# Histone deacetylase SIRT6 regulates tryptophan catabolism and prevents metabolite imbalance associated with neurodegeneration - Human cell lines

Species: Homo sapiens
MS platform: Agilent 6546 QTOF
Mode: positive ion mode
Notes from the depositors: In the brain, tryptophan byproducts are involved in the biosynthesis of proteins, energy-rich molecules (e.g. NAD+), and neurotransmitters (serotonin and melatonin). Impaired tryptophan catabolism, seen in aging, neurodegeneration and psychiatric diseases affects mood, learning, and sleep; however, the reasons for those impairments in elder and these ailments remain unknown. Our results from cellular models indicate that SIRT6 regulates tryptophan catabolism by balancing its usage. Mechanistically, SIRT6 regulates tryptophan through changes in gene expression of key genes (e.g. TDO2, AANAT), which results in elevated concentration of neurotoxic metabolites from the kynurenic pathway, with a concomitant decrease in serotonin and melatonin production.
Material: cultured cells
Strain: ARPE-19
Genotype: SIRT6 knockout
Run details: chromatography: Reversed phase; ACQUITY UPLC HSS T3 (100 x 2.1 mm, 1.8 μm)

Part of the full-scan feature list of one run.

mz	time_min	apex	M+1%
268.948	1.30	5.2e4	-
198.940	1.30	4.4e4	18
241.129	1.30	4.3e4	-
338.970	1.30	4.2e4	31
218.150	1.30	4.1e4	-
123.594	1.30	3.8e4	-
280.993	1.30	3.3e4	-
353.946	1.30	3.3e4	37
339.967	1.30	3.3e4	-
425.953	1.30	3.2e4	46
311.972	1.30	3.1e4	-
171.005	1.30	2.7e4	-
270.946	1.30	2.5e4	30
269.949	1.30	2.4e4	-
325.160	1.33	6.2e4	-
309.974	1.33	6.0e4	-
133.097	1.33	5.8e4	-
51.057	1.33	5.6e4	-
130.086	1.33	5.0e4	-
295.088	1.33	3.1e4	-
487.212	1.33	2.7e4	-
105.042	1.35	1.3e5	-
318.937	1.35	1.2e5	-
250.950	1.35	1.0e5	-
152.947	1.35	5.5e4	-
160.181	1.35	4.8e4	-
111.089	1.35	4.6e4	-
266.928	1.35	3.6e4	-
136.969	1.35	3.5e4	-
193.974	1.35	2.9e4	-
410.920	1.35	2.4e4	-
430.913	1.37	1.3e5	-
476.906	1.37	9.9e4	-
140.068	1.37	8.7e4	-
498.901	1.37	8.6e4	10
544.893	1.37	8.4e4	-
249.096	1.37	8.3e4	-
218.186	1.37	8.3e4	12
612.881	1.37	8.1e4	-
600.282	1.37	7.6e4	25
566.888	1.37	7.1e4	-
680.868	1.37	7.0e4	28
132.003	1.37	6.9e4	-
634.875	1.37	6.2e4	-
748.855	1.37	5.6e4	-
702.862	1.37	5.6e4	-
206.954	1.37	5.6e4	-
169.095	1.37	5.2e4	-
452.941	1.37	4.9e4	-
65.013	1.37	4.5e4	-
816.842	1.37	3.8e4	-
884.829	1.37	3.8e4	-
279.229	1.37	3.7e4	-
770.850	1.37	3.7e4	-
858.833	1.37	3.6e4	-
838.837	1.37	3.5e4	30
298.187	1.37	3.2e4	-
722.858	1.37	2.8e4	-
926.820	1.37	2.8e4	-
124.037	1.37	2.7e4	-
168.147	1.37	2.6e4	-
952.817	1.37	2.4e4	-
654.870	1.37	2.3e4	-
307.260	1.37	2.3e4	-
582.272	1.37	2.2e4	-
424.895	1.37	2.2e4	-
906.824	1.37	2.1e4	-
474.935	1.39	1.4e5	-
496.917	1.39	1.3e5	-
564.904	1.39	1.1e5	-
632.890	1.39	8.0e4	-
384.966	1.39	7.3e4	-
700.877	1.39	5.4e4	-
106.950	1.39	5.3e4	-
790.846	1.39	3.7e4	28
542.911	1.39	3.5e4	-
594.884	1.39	3.2e4	-
994.807	1.39	1.8e4	-
232.908	1.41	1.4e5	-
300.895	1.41	1.0e5	-
368.882	1.41	7.5e4	-
685.898	1.41	5.1e4	-
684.853	1.41	3.4e4	-
753.886	1.41	3.2e4	-
752.841	1.41	2.2e4	-
242.925	1.43	8.1e4	-
271.077	1.43	7.6e4	-
197.101	1.43	7.4e4	-
191.077	1.43	6.6e4	-
219.083	1.43	5.4e4	-
339.065	1.43	5.2e4	-
158.972	1.43	3.5e4	-
174.938	1.43	3.4e4	-
407.052	1.43	2.7e4	-
310.912	1.43	2.2e4	-
259.064	1.43	2.2e4	-
145.037	1.43	2.1e4	-
327.051	1.43	1.9e4	-
238.045	1.43	1.9e4	-
296.066	1.45	1.4e5	-
261.088	1.45	1.4e5	11
148.935	1.45	1.3e5	-
351.057	1.45	8.6e4	-
219.026	1.45	5.0e4	-
184.073	1.45	4.1e4	-
150.932	1.45	4.1e4	-
338.050	1.45	2.8e4	-
113.021	1.45	1.9e4	-
138.906	1.47	1.3e5	-
82.945	1.47	1.2e5	-
140.903	1.47	8.5e4	-
96.922	1.47	5.4e4	-
264.013	1.47	5.1e4	-
324.808	1.47	3.6e4	-
382.766	1.47	3.4e4	-
98.919	1.47	2.4e4	-
326.804	1.47	1.9e4	-
146.165	1.58	3.9e4	-
215.223	1.60	7.0e4	-
203.223	1.60	7.0e4	-
264.852	1.60	2.9e4	-
266.849	1.60	2.9e4	-
324.808	1.60	2.2e4	-
382.766	1.60	1.9e4	-
322.811	1.60	1.9e4	-
206.894	1.62	5.5e4	-
208.891	1.62	3.6e4	-
158.165	1.62	2.5e4	-
283.069	1.64	7.9e4	11
399.144	1.64	5.2e4	-
383.115	1.64	3.5e4	-
264.013	1.64	3.4e4	-
385.131	1.64	3.2e4	-
387.146	1.64	3.1e4	-
398.987	1.64	2.2e4	-
341.028	1.64	2.0e4	-
124.037	1.64	2.0e4	-
219.026	1.66	1.4e5	-
254.823	1.66	1.3e5	-
314.779	1.66	1.1e5	-
263.026	1.66	8.7e4	-
372.737	1.66	8.0e4	-
312.782	1.66	7.2e4	-
430.696	1.66	7.0e4	-
316.776	1.66	7.0e4	-
374.734	1.66	6.5e4	-
122.071	1.66	6.1e4	-
432.693	1.66	6.1e4	-
261.011	1.66	5.7e4	-
160.034	1.66	5.2e4	-
154.058	1.66	5.2e4	-
145.047	1.66	4.7e4	-
490.651	1.66	4.6e4	-
370.740	1.66	4.4e4	-
388.711	1.66	4.0e4	-
318.969	1.66	4.0e4	-
330.753	1.66	3.9e4	-
488.654	1.66	3.8e4	-
169.986	1.66	3.8e4	-
390.708	1.66	3.7e4	-
434.690	1.66	3.5e4	-
448.667	1.66	3.5e4	-
446.670	1.66	3.4e4	-
275.951	1.66	3.4e4	-
253.969	1.66	3.3e4	-
378.943	1.66	3.3e4	-
782.441	1.66	3.2e4	-
320.985	1.66	3.0e4	-
376.928	1.66	2.9e4	-
376.731	1.66	2.9e4	-
428.699	1.66	2.9e4	-
548.610	1.66	2.9e4	-
332.750	1.66	2.8e4	-
378.925	1.66	2.8e4	33
380.940	1.66	2.8e4	-
320.966	1.66	2.7e4	-
798.415	1.66	2.7e4	-
780.444	1.66	2.6e4	-
328.756	1.66	2.5e4	-
492.648	1.66	2.5e4	-
606.568	1.66	2.5e4	-
318.773	1.66	2.5e4	-
784.438	1.66	2.5e4	-
506.625	1.66	2.4e4	-
796.417	1.66	2.3e4	-
546.613	1.66	2.3e4	-
608.565	1.66	2.2e4	-
494.842	1.66	2.1e4	-
329.923	1.66	2.1e4	-
175.057	1.66	2.1e4	-
800.412	1.66	2.1e4	-
504.628	1.66	2.1e4	-
496.857	1.66	2.0e4	-
450.664	1.66	2.0e4	-
550.607	1.66	2.0e4	-
255.966	1.66	2.0e4	-
277.948	1.66	1.9e4	-
604.571	1.66	1.9e4	-
216.833	1.66	1.9e4	-
191.040	1.66	1.9e4	-
322.982	1.66	1.9e4	-
564.584	1.66	1.8e4	-
198.862	1.68	1.6e5	-
82.945	1.68	1.5e5	-
113.021	1.68	1.0e5	-
258.817	1.68	8.5e4	-
98.919	1.68	8.3e4	-
192.024	1.68	8.2e4	-
272.794	1.68	5.6e4	-
115.036	1.68	5.6e4	-
136.048	1.68	5.5e4	-
200.859	1.68	5.4e4	-
214.836	1.68	4.5e4	-
154.026	1.68	4.0e4	-
270.797	1.68	4.0e4	-
212.839	1.68	4.0e4	-
112.896	1.68	3.8e4	-
154.880	1.68	3.6e4	-
249.982	1.68	3.4e4	-
142.900	1.68	3.4e4	-
271.965	1.68	3.4e4	-
70.065	1.68	3.4e4	-
274.791	1.68	3.2e4	-
318.126	1.68	2.8e4	-
249.155	1.68	2.6e4	-
214.006	1.68	2.2e4	-
260.815	1.68	2.2e4	-
386.714	1.68	2.1e4	-
260.197	1.68	2.1e4	-
156.877	1.68	2.0e4	-
200.974	1.70	1.2e5	-
170.042	1.70	9.8e4	-
258.933	1.70	8.8e4	-
185.042	1.70	8.4e4	8
338.101	1.70	7.2e4	14
227.125	1.70	5.3e4	-
316.891	1.70	4.7e4	-
236.951	1.70	4.2e4	-
360.083	1.70	4.1e4	-
227.223	1.70	4.0e4	-
170.117	1.70	3.1e4	-
132.085	1.70	3.1e4	-
382.065	1.70	2.4e4	-
152.022	1.70	2.2e4	-
229.129	1.70	2.0e4	-
404.047	1.70	2.0e4	-
309.137	1.72	1.4e5	-
203.150	1.72	1.3e5	-
157.011	1.72	1.1e5	-
325.142	1.72	1.0e5	14
232.061	1.72	6.6e4	13
711.847	1.72	5.4e4	-
144.102	1.72	3.1e4	-
769.805	1.72	2.4e4	-
222.005	1.72	2.3e4	-
669.862	1.72	2.2e4	-
192.032	1.72	2.0e4	-
277.967	1.72	1.9e4	-
335.094	1.72	1.9e4	-
653.888	1.74	9.1e4	-
327.158	1.74	7.6e4	-
210.079	1.74	6.9e4	-
220.008	1.74	6.8e4	-
369.249	1.74	6.5e4	-
162.050	1.74	4.5e4	-
248.035	1.74	4.3e4	-
248.951	1.74	4.2e4	-
354.169	1.74	4.2e4	-
270.933	1.74	3.7e4	-
655.886	1.74	3.4e4	-
146.126	1.74	3.3e4	-
611.904	1.74	3.3e4	-
589.922	1.74	3.3e4	-
713.844	1.74	3.3e4	-
341.148	1.74	2.8e4	-
212.974	1.74	2.7e4	-
771.802	1.74	2.6e4	-
206.966	1.74	2.5e4	-
156.042	1.74	2.2e4	-
431.995	1.76	1.6e5	-
881.031	1.76	1.2e5	27
903.013	1.76	1.1e5	30
368.028	1.76	9.8e4	-
924.995	1.76	9.5e4	29
390.010	1.76	8.6e4	-
681.120	1.76	8.6e4	-
110.060	1.76	5.9e4	-
169.011	1.76	3.0e4	-
211.069	1.76	3.0e4	-
356.184	1.76	1.9e4	-
274.187	1.76	1.9e4	-
859.049	1.79	1.2e5	30
571.066	1.79	8.8e4	-
637.156	1.79	8.7e4	-
659.137	1.79	8.0e4	-
615.173	1.79	6.2e4	-
837.066	1.79	4.5e4	-
155.043	1.79	3.9e4	-
133.061	1.79	2.7e4	-
814.941	1.79	2.6e4	-
543.075	1.79	2.6e4	-
359.915	1.79	2.0e4	-
119.083	1.79	1.9e4	-
235.993	1.81	1.5e5	-
544.081	1.81	1.2e5	-
277.977	1.81	1.1e5	-
216.009	1.81	1.0e5	-
566.063	1.81	9.3e4	-
299.959	1.81	7.8e4	-
380.115	1.81	6.8e4	-
242.001	1.81	5.5e4	-
407.109	1.81	2.9e4	-
357.918	1.81	2.7e4	-
301.956	1.81	2.6e4	-
381.103	1.83	1.6e5	-
748.995	1.83	1.4e5	21
436.135	1.83	1.4e5	19
258.980	1.83	1.1e5	-
743.992	1.83	1.0e5	-
252.972	1.83	9.4e4	-
765.974	1.83	9.0e4	23
280.092	1.83	8.7e4	-
277.061	1.83	8.6e4	13
963.004	1.83	8.6e4	-
456.009	1.83	8.0e4	-
313.064	1.83	7.7e4	-
770.977	1.83	7.3e4	-
139.002	1.83	6.3e4	-
129.018	1.83	6.1e4	-
262.128	1.83	5.4e4	-
984.986	1.83	4.7e4	-
227.114	1.83	4.5e4	-
316.938	1.83	4.1e4	-
958.002	1.83	3.1e4	-
274.954	1.83	2.3e4	-
764.967	1.83	1.9e4	-
787.956	1.85	5.9e4	-
230.095	1.85	5.5e4	-
175.107	1.85	4.5e4	-
792.958	1.85	4.0e4	-
809.938	1.85	3.1e4	-
545.958	1.85	2.6e4	-
471.999	1.87	1.5e5	-
746.954	1.87	6.5e4	-
493.981	1.87	4.8e4	-
171.026	1.87	4.7e4	-
875.996	1.87	4.5e4	-
567.939	1.87	4.4e4	-
978.992	1.87	4.2e4	82
114.091	1.87	2.4e4	-
804.913	1.87	2.2e4	-
252.077	1.87	2.2e4	-
495.083	1.89	1.4e5	-
517.064	1.89	1.3e5	-
681.008	1.89	1.1e5	20
539.046	1.89	1.1e5	-
724.972	1.89	1.1e5	22
192.961	1.89	9.8e4	-
211.987	1.89	9.4e4	-
382.996	1.89	8.9e4	-
286.027	1.89	8.8e4	-
233.969	1.89	8.6e4	-
289.931	1.89	8.6e4	-
317.200	1.89	8.1e4	17
84.044	1.89	5.9e4	-
561.028	1.89	5.9e4	-
194.048	1.89	5.8e4	-
189.987	1.89	5.5e4	-
291.927	1.89	5.5e4	-
601.041	1.89	5.1e4	-
247.016	1.89	5.0e4	-
216.029	1.89	5.0e4	-
247.946	1.89	4.7e4	-
332.094	1.89	3.4e4	-
854.013	1.89	3.3e4	-
150.977	1.89	3.2e4	-
104.070	1.89	3.2e4	-
957.012	1.89	2.9e4	-
347.889	1.89	2.9e4	-
349.886	1.89	2.7e4	-
134.117	1.89	2.4e4	-
249.943	1.89	2.0e4	-
563.069	1.89	1.9e4	-
687.109	1.91	1.5e5	-
873.035	1.91	1.4e5	26
895.017	1.91	1.3e5	29
382.014	1.91	1.2e5	-
709.091	1.91	1.1e5	-
184.058	1.91	9.6e4	-
916.998	1.91	8.8e4	29
851.053	1.91	8.7e4	25
410.004	1.91	8.4e4	-
731.073	1.91	8.0e4	-
403.996	1.91	7.3e4	-
753.055	1.91	6.1e4	-
938.980	1.91	5.3e4	-
441.154	1.91	3.9e4	-
194.958	1.91	3.7e4	-
445.980	1.91	3.1e4	-
960.962	1.91	2.7e4	-
